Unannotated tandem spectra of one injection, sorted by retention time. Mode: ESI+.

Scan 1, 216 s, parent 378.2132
93.0216 (17), 95.0954 (18), 97.0924 (55), 99.0331 (94), 111.1214 (37), 113.1134 (56), 115.0329 (84), 123.1459 (38), 157.0750 (43), 248.1453 (85), 318.1140 (27), 343.2815 (23), 360.2137 (80), 361.2472 (100)

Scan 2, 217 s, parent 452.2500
97.1310 (13), 99.0629 (30), 111.1277 (12), 113.1091 (32), 123.1568 (17), 157.1530 (14), 387.2284 (30), 388.2396 (75), 392.2393 (13), 395.1437 (65), 396.2066 (96), 433.2410 (59), 434.2483 (100), 435.3125 (23)

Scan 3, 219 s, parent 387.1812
97.0041 (4), 105.0751 (100), 119.1083 (5), 126.9997 (16), 137.1096 (3), 144.9887 (4), 233.0581 (6), 245.0850 (3), 263.0555 (14), 265.0937 (8), 281.0469 (45), 331.1232 (5), 341.2150 (3), 369.1872 (12)

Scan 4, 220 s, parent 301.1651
137.0360 (7), 213.1277 (17), 215.2165 (9), 240.2683 (23), 241.2392 (16), 243.1959 (13), 245.1493 (8), 255.2076 (31), 256.2432 (8), 259.1620 (18), 273.1772 (11), 283.1024 (100), 284.1761 (34), 301.1625 (37)

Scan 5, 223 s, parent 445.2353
253.1587 (11), 255.0981 (12), 271.1921 (93), 357.2756 (10), 381.4448 (9), 385.2491 (14), 387.2482 (11), 399.3579 (20), 409.3094 (18), 410.3418 (18), 427.3530 (100), 428.2325 (74), 429.1954 (28), 436.8723 (21)

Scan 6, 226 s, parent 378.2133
97.1351 (38), 99.0204 (81), 101.0781 (24), 111.1442 (28), 113.1068 (36), 123.0099 (22), 141.0964 (25), 157.1149 (50), 159.1108 (16), 248.1279 (38), 318.2818 (27), 343.2801 (30), 360.2773 (91), 361.1649 (100)

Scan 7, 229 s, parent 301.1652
159.9291 (48), 188.0204 (48), 211.0557 (49), 240.2328 (100), 249.7813 (62)

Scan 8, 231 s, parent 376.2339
97.1099 (10), 99.0790 (30), 111.1180 (7), 112.9901 (8), 157.0495 (50), 169.0960 (8), 246.1143 (7), 299.1758 (8), 313.1880 (9), 331.2117 (7), 341.2992 (33), 357.6679 (6), 358.4315 (20), 359.2048 (100)

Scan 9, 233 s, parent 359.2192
243.1577 (9), 245.1958 (11), 253.0498 (9), 255.1881 (9), 271.2085 (24), 299.2042 (25), 301.2260 (14), 313.2203 (23), 315.2660 (12), 317.3221 (8), 323.0999 (25), 324.2438 (8), 341.2013 (100), 342.1685 (68)

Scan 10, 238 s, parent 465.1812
331.1789 (4), 377.1701 (3), 387.2124 (62), 409.1911 (51), 433.1694 (100), 447.3276 (6)

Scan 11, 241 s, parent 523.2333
279.1927 (17), 321.1700 (14), 335.0838 (21), 349.1818 (14), 393.2466 (27), 409.2175 (18), 435.2232 (27), 449.3634 (15), 463.1134 (57), 465.2059 (100), 487.3845 (14), 505.3591 (98), 506.3377 (16), 514.1132 (13)

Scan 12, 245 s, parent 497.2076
197.0773 (14), 401.2422 (45), 419.2338 (100), 441.1627 (5), 447.1902 (22), 465.1799 (57), 479.2214 (29)

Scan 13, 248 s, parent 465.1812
331.1511 (4), 387.2202 (67), 409.1097 (79), 433.1615 (100), 433.8761 (3)

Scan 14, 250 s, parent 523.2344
321.1049 (4), 323.2176 (4), 365.1619 (5), 367.2685 (4), 393.3041 (6), 425.1807 (4), 435.3242 (6), 449.3479 (7), 463.3699 (11), 464.2774 (5), 465.2528 (100), 504.6930 (8), 505.4688 (30), 506.3404 (5)

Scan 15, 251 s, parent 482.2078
421.2556 (3), 463.4892 (6), 464.4503 (17), 465.2643 (100)

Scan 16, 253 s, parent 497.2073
197.0650 (14), 401.2316 (44), 419.1966 (100), 440.1705 (5), 441.1400 (5), 447.1807 (24), 465.1964 (56), 479.2018 (27)

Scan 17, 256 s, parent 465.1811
331.1577 (4), 387.2155 (66), 409.1207 (58), 433.1846 (100)

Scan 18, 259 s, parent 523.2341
435.3796 (4), 463.0052 (6), 465.1567 (100), 504.6718 (4), 505.4346 (7), 506.2782 (3)

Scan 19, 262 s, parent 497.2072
197.0630 (13), 401.2551 (44), 419.2487 (100), 440.1830 (5), 441.1949 (6), 447.2035 (21), 465.1791 (57), 479.2358 (26)

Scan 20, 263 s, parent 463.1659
275.0092 (10), 351.0408 (16), 407.1033 (100), 463.1658 (30)

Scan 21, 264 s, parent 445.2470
255.1424 (8), 325.2474 (10), 341.0047 (7), 369.4360 (8), 385.2865 (20), 387.2957 (9), 399.2103 (21), 409.2138 (29), 410.0742 (12), 426.6953 (21), 427.3305 (100), 428.2361 (48), 429.1282 (21), 436.8577 (17)

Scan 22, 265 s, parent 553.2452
309.2372 (5), 423.3067 (6), 465.2202 (22), 466.2305 (14), 493.3307 (6), 495.2313 (100), 517.3399 (3), 535.4375 (10)

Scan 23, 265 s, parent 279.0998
123.1528 (6), 137.1140 (6), 167.1746 (6), 191.2202 (6), 201.2556 (7), 203.2131 (5), 205.1624 (6), 219.1287 (14), 221.1536 (11), 233.1398 (12), 237.1609 (6), 243.1515 (22), 261.1525 (100), 279.1030 (71)

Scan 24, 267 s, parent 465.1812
331.1747 (4), 387.2290 (62), 409.1882 (44), 433.1987 (100)

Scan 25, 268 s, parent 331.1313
83.0329 (9), 101.1312 (4), 174.9939 (66), 180.9880 (6), 227.0534 (9), 231.0335 (41), 275.0258 (100), 313.2599 (6)

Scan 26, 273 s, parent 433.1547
147.0114 (3), 321.0354 (25), 347.0851 (5), 377.1121 (100), 387.2178 (19), 388.2339 (11), 415.2942 (5)

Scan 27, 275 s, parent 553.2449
439.1444 (4), 465.2461 (6), 495.1830 (100), 496.1850 (56), 509.2805 (5), 535.3443 (7), 536.3826 (3)

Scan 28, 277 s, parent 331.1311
83.0550 (11), 101.0855 (5), 174.9927 (69), 181.0202 (7), 227.0836 (9), 231.0950 (42), 275.0961 (100), 313.2297 (5)

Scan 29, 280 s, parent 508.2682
122.0362 (100), 123.0786 (3), 157.1282 (3), 406.9656 (3), 447.3611 (4), 453.2651 (5), 489.3734 (10), 490.3199 (18), 491.2827 (11)

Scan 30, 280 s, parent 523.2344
97.0649 (69), 123.0421 (100), 137.0562 (59), 181.0836 (70), 191.1073 (55), 209.0791 (76), 237.1128 (59), 293.1736 (53), 367.0038 (84), 393.2286 (67), 415.1867 (53), 443.1515 (53), 463.2168 (60), 504.4998 (59)

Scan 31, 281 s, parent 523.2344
295.1176 (7), 309.2581 (6), 316.9696 (6), 365.2159 (7), 393.2808 (9), 409.2605 (6), 423.2899 (9), 435.4154 (10), 461.4629 (7), 463.2638 (21), 465.2216 (100), 477.3634 (8), 505.3633 (36), 506.3005 (6)

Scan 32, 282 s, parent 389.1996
277.0747 (4), 332.1346 (29), 333.1369 (100), 389.1987 (37)

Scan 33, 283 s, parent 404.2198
99.1142 (6), 114.9294 (4), 123.0764 (7), 169.1797 (4), 171.1491 (4), 243.2495 (4), 329.2952 (5), 330.2757 (11), 341.2491 (9), 359.2168 (6), 369.1748 (17), 385.4023 (8), 386.4217 (25), 387.2028 (100)

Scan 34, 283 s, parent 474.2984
113.0281 (3), 155.1471 (4), 169.2015 (3), 255.1944 (4), 387.3058 (22), 397.3145 (10), 399.3356 (4), 411.2448 (7), 423.3045 (6), 429.3466 (5), 439.3094 (30), 455.4998 (12), 456.4694 (21), 457.2900 (100)

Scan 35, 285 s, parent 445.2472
165.9594 (14), 209.0040 (17), 233.2134 (22), 239.2973 (18), 267.2887 (17), 325.2819 (20), 385.1863 (30), 387.2962 (15), 390.1531 (21), 409.2931 (23), 427.4350 (100), 428.4926 (77), 429.3143 (57), 436.9391 (28)

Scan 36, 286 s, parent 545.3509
341.2137 (9), 415.2385 (13), 457.2171 (12), 468.3497 (9), 469.4032 (13), 485.2088 (27), 487.2536 (12), 499.5122 (9), 509.3795 (13), 510.3856 (17), 513.4052 (17), 526.4863 (22), 527.3777 (100), 528.3767 (47)

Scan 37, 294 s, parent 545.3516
239.0737 (12), 355.2321 (17), 415.3416 (24), 445.1222 (11), 457.3532 (15), 478.5638 (12), 485.2953 (22), 486.8960 (11), 487.5013 (17), 509.4592 (13), 510.3705 (18), 513.5075 (18), 527.5099 (100), 528.3380 (63)

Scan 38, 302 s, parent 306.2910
100.9131 (8), 115.1173 (6), 123.1566 (5), 157.1498 (8), 169.0915 (13), 243.0373 (16), 246.2535 (13), 247.2549 (6), 260.2600 (9), 270.3317 (13), 271.2236 (21), 278.2313 (7), 288.2317 (63), 289.1534 (100)

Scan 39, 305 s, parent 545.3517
415.3266 (20), 447.3038 (17), 457.2668 (35), 468.4078 (27), 478.4324 (40), 487.2457 (30), 488.1815 (30), 488.9788 (22), 503.1081 (19), 510.4757 (26), 513.4464 (21), 526.7180 (27), 527.4412 (100), 528.3924 (70)

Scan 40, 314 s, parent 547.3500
417.3145 (17), 459.3487 (15), 485.2471 (13), 487.3906 (19), 488.3929 (10), 489.3646 (15), 503.3752 (10), 511.4952 (15), 512.3302 (21), 515.4064 (10), 528.6061 (39), 529.4470 (100), 530.4327 (55), 538.2945 (15)

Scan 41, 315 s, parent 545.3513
277.7908 (7), 299.8569 (10), 343.9361 (8), 365.6693 (8), 387.4472 (10), 415.2224 (12), 466.0986 (8), 478.8100 (6), 526.5354 (6), 527.4456 (42), 528.4361 (18), 535.7896 (42), 536.4434 (100), 537.0822 (26)

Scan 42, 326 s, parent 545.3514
184.0935 (16), 245.1361 (28), 411.1973 (19), 457.4128 (15), 471.1905 (17), 478.3747 (46), 489.2732 (17), 492.3221 (19), 500.4576 (15), 509.4474 (16), 510.4191 (26), 527.3400 (100), 528.4359 (32), 536.5808 (60)

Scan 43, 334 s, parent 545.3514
104.1071 (8), 143.8520 (3), 184.0742 (20), 230.0824 (3), 272.2592 (75), 273.2625 (100), 274.2654 (42)

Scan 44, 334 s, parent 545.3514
272.2521 (89), 273.2446 (100), 274.2601 (16), 527.3439 (12)

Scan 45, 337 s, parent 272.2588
87.1033 (14), 100.0548 (100), 104.1053 (6), 254.2777 (99), 255.2522 (24)

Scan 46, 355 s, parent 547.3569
103.0391 (41), 133.0858 (43), 139.8253 (25), 177.1116 (26), 278.2224 (28), 282.9017 (23), 294.9538 (24), 308.0096 (27), 360.2153 (28), 472.3532 (30), 506.3004 (26), 512.3224 (28), 529.3817 (29), 547.3630 (100)

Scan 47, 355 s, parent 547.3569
417.3026 (24), 418.3616 (10), 451.3095 (8), 475.3764 (10), 487.1345 (15), 488.3380 (10), 511.3782 (50), 512.3657 (36), 528.8267 (33), 529.4548 (100), 530.3559 (84), 538.2256 (58), 538.9927 (17), 547.3564 (89)

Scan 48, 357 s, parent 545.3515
184.1823 (35), 211.0983 (23), 225.0305 (34), 281.1972 (29), 287.0493 (29), 343.1866 (39), 367.1450 (23), 415.1964 (63), 487.5007 (33), 510.3988 (45), 524.3095 (23), 526.4237 (37), 527.4315 (100), 528.4133 (61)

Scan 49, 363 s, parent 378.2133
97.0840 (29), 99.0656 (58), 111.1374 (21), 115.0554 (34), 141.1063 (27), 157.0682 (33), 248.0996 (39), 318.1580 (29), 320.1497 (23), 321.1067 (57), 322.1418 (100), 359.2763 (40), 360.2369 (87), 361.2665 (74)

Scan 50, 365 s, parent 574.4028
444.3315 (5), 472.4280 (8), 481.1095 (100), 481.9449 (17), 487.5023 (11), 497.3996 (7), 499.2820 (7), 514.2975 (6), 523.4443 (5), 539.3550 (30), 555.4379 (16), 556.5444 (29), 557.4659 (59), 565.3309 (6)

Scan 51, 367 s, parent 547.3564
417.2785 (12), 447.3468 (15), 451.3980 (23), 452.4077 (17), 459.2968 (22), 470.1635 (9), 487.2463 (53), 488.4997 (14), 503.3000 (17), 512.3340 (21), 528.7493 (33), 529.5079 (100), 530.3621 (57), 538.6386 (16)

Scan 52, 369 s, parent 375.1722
263.0477 (46), 319.1105 (100), 375.1733 (60)

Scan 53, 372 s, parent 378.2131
97.0807 (45), 99.1091 (58), 111.1468 (30), 113.0496 (30), 115.0155 (36), 123.0629 (36), 141.0333 (24), 157.0583 (47), 248.1596 (31), 322.1020 (18), 343.1792 (26), 359.2647 (32), 360.2680 (100), 361.1699 (74)

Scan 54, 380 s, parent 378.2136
99.0976 (53), 101.1205 (25), 111.0474 (24), 113.1348 (23), 115.1373 (40), 123.1074 (24), 141.0900 (24), 157.0847 (43), 248.1501 (23), 318.3618 (15), 343.3417 (25), 359.2859 (33), 360.3409 (100), 361.1689 (82)

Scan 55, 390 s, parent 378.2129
95.1268 (14), 99.1346 (52), 101.0577 (21), 111.1444 (19), 113.1121 (29), 115.0559 (31), 123.0893 (34), 141.1291 (29), 157.1369 (31), 248.1914 (25), 318.2971 (17), 343.2504 (15), 360.2834 (100), 361.2395 (91)

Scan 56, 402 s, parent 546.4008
104.1071 (40), 105.1103 (13), 133.0864 (5), 184.0739 (100), 185.0776 (36), 186.0783 (23), 291.2324 (3), 485.2025 (4), 528.3368 (9)

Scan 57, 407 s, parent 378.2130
97.0677 (47), 99.0845 (54), 113.0278 (22), 115.0919 (43), 123.1452 (22), 141.1141 (25), 157.1601 (37), 248.1978 (26), 318.2392 (22), 342.2616 (21), 343.2522 (31), 359.3109 (44), 360.3083 (100), 361.2675 (97)

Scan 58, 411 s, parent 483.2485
104.1071 (23), 146.9823 (23), 184.0739 (60), 185.0777 (3), 337.2749 (12), 439.2236 (3), 464.3150 (7), 483.2499 (100)

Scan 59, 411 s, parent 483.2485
104.1123 (13), 147.0015 (8), 184.1009 (33), 337.3169 (5), 359.3029 (8), 439.2831 (3), 464.3979 (100), 465.3576 (36)

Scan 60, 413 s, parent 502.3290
361.2728 (38), 441.2497 (4), 443.2898 (72), 484.2977 (100), 485.3407 (18)

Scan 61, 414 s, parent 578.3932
519.2774 (3), 520.3735 (100), 543.3815 (5), 559.5246 (9), 560.4353 (12), 561.4133 (12), 569.3886 (4)

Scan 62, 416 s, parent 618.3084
499.2266 (4), 502.2750 (4), 558.3139 (100), 561.1990 (13), 562.1771 (10)

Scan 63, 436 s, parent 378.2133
97.0818 (37), 99.0878 (50), 111.0830 (21), 113.0563 (27), 115.0987 (37), 123.0694 (22), 141.1197 (25), 157.0648 (48), 195.1743 (19), 248.2181 (20), 318.2072 (18), 359.3711 (35), 360.3075 (100), 361.1787 (76)

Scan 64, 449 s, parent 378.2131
97.0782 (25), 99.1213 (35), 101.1296 (19), 113.1359 (24), 141.0463 (16), 157.0222 (27), 195.1423 (20), 248.0957 (25), 318.1026 (16), 322.2144 (20), 343.0170 (28), 359.3586 (18), 360.3760 (100), 361.2280 (83)

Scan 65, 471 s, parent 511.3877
184.0563 (8), 451.3640 (8), 452.3421 (100), 453.3471 (3), 492.4127 (10), 493.3895 (17)

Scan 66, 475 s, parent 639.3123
337.0242 (4), 338.0281 (3), 393.0870 (6), 394.0907 (9), 395.0931 (7), 526.1851 (18), 527.1879 (31), 582.2477 (33), 583.2508 (100), 639.3136 (15)

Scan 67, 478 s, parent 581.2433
525.2654 (100), 526.0894 (49)

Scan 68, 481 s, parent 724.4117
535.4597 (19), 594.4254 (39), 636.4640 (19), 638.4279 (20), 663.5990 (43), 664.4871 (23), 665.4840 (33), 666.4761 (22), 688.4999 (22), 689.4163 (35), 692.5620 (35), 705.6259 (45), 706.5487 (100), 707.5240 (74)

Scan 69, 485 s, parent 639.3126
393.0888 (3), 394.0908 (4), 526.1846 (9), 527.1877 (20), 582.2474 (20), 583.2509 (100), 639.3136 (30)

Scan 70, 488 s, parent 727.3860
184.0739 (4), 369.1832 (14), 557.2084 (6), 613.2711 (44), 614.2739 (12), 669.3333 (100), 670.3380 (33), 671.3434 (3), 727.3869 (24)

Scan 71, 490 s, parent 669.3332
181.0266 (16), 245.0946 (7), 283.1105 (12), 313.1209 (29), 339.1732 (3), 369.1836 (100), 383.1993 (3), 501.1458 (4), 557.2085 (54), 613.2712 (98), 669.3334 (47)

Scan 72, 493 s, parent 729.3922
180.1533 (5), 184.0745 (7), 188.7898 (5), 332.9748 (5), 369.1826 (7), 371.1914 (6), 420.8997 (4), 594.0494 (5), 614.2722 (19), 615.2766 (28), 670.3356 (45), 671.3402 (100), 697.5585 (5), 729.3914 (50)

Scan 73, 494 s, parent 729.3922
669.3979 (11), 670.4597 (69), 671.4193 (100)

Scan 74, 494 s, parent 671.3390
181.0267 (22), 283.1105 (10), 313.1212 (24), 314.1247 (22), 369.1839 (61), 370.1876 (85), 371.1899 (26), 557.2088 (15), 558.2118 (54), 559.2141 (27), 613.2704 (13), 614.2744 (100), 615.2780 (60), 671.3393 (32)

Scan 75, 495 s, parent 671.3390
369.2851 (4), 370.2684 (5), 558.3133 (6), 613.8220 (25), 614.4880 (100), 615.3188 (22)

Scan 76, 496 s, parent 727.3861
193.2351 (4), 313.1200 (6), 363.7075 (4), 369.1829 (31), 377.6914 (4), 474.5097 (5), 481.3831 (4), 535.1106 (4), 557.2037 (14), 589.1077 (4), 613.2703 (77), 669.3331 (100), 678.6576 (4), 727.3838 (5)

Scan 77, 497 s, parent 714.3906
181.0265 (4), 184.0741 (3), 283.1104 (4), 313.1209 (9), 369.1836 (50), 557.2085 (27), 613.2711 (94), 669.3334 (100)

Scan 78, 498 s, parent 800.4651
582.3025 (19), 621.4762 (22), 669.5005 (35), 670.3222 (45), 702.4873 (18), 739.6368 (29), 740.4023 (44), 741.5590 (41), 764.6829 (21), 765.5701 (34), 781.5029 (39), 782.4344 (100), 783.7036 (26), 791.4471 (27)

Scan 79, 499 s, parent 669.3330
181.0265 (17), 245.0945 (7), 283.1102 (11), 313.1208 (29), 369.1835 (100), 383.1993 (3), 501.1454 (4), 557.2082 (54), 613.2708 (100), 669.3331 (47)

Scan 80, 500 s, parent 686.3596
386.2868 (3), 468.3024 (4), 627.4499 (5), 651.5865 (3), 668.2785 (7), 669.4780 (100)

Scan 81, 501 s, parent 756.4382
635.4328 (3), 669.3979 (100), 696.4884 (4), 697.5261 (9), 698.5253 (5), 738.2441 (11), 739.5270 (4), 747.4138 (14), 748.1813 (3)

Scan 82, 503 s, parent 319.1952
99.1368 (9), 151.1008 (19), 157.1660 (10), 158.1024 (9), 163.1868 (10), 259.0486 (14), 261.1623 (11), 273.2745 (16), 277.2492 (11), 283.1834 (11), 284.2933 (9), 287.2336 (17), 301.2156 (100), 302.1532 (50)

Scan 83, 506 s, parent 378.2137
97.0649 (4), 99.0443 (5), 319.1952 (100), 320.2005 (5), 337.2068 (6)

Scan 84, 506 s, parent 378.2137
97.0502 (4), 99.0411 (9), 101.0827 (3), 113.1210 (4), 115.0414 (4), 157.0343 (6), 248.2180 (4), 318.3926 (4), 319.2297 (100), 320.3080 (5), 343.1366 (6), 359.2695 (3), 360.2725 (14), 361.1734 (9)

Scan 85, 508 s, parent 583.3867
219.1300 (100), 339.1884 (4), 453.1885 (7), 495.2252 (3), 509.2510 (3), 510.3527 (3), 523.2259 (6), 525.2396 (5), 527.2268 (6), 565.4010 (14), 566.4545 (4)

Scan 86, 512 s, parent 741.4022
369.1833 (9), 571.2209 (3), 627.2864 (28), 683.3489 (100), 684.3528 (4)

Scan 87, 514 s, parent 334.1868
97.1090 (23), 99.0570 (15), 101.1140 (24), 111.0437 (10), 113.1018 (16), 149.0925 (16), 157.1216 (12), 167.1693 (13), 169.1321 (19), 171.1577 (24), 215.1240 (25), 274.3136 (14), 299.0876 (16), 317.1773 (100)

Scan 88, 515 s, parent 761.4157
701.4020 (11), 702.4381 (87), 703.4119 (100), 743.6042 (9), 744.6083 (3)

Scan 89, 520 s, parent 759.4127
164.9207 (3), 184.0737 (14), 241.0631 (6), 245.0948 (9), 283.2636 (9), 284.2676 (4), 371.1992 (5), 401.2097 (100), 701.3599 (53), 759.4062 (4)

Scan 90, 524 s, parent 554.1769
323.1952 (6), 371.0565 (13), 423.2853 (5), 439.1044 (6), 465.3552 (7), 477.3835 (6), 493.4874 (5), 495.3290 (5), 509.5632 (8), 518.7433 (5), 519.4329 (11), 535.6188 (19), 536.4626 (36), 537.4061 (100)

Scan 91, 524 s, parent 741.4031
123.0419 (19), 133.0859 (16), 184.0737 (20), 195.1003 (13), 219.1749 (34), 220.1777 (20), 253.1035 (11), 267.1226 (15), 303.1688 (11), 309.2794 (29), 521.3373 (19), 522.3370 (49), 627.2857 (37), 683.3495 (100)

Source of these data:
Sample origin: Homo sapiens
MS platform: LTQ Velos ETD
Method: LC-MS/MS lipidomics positive mode
Clinical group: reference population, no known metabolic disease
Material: blood plasma
Data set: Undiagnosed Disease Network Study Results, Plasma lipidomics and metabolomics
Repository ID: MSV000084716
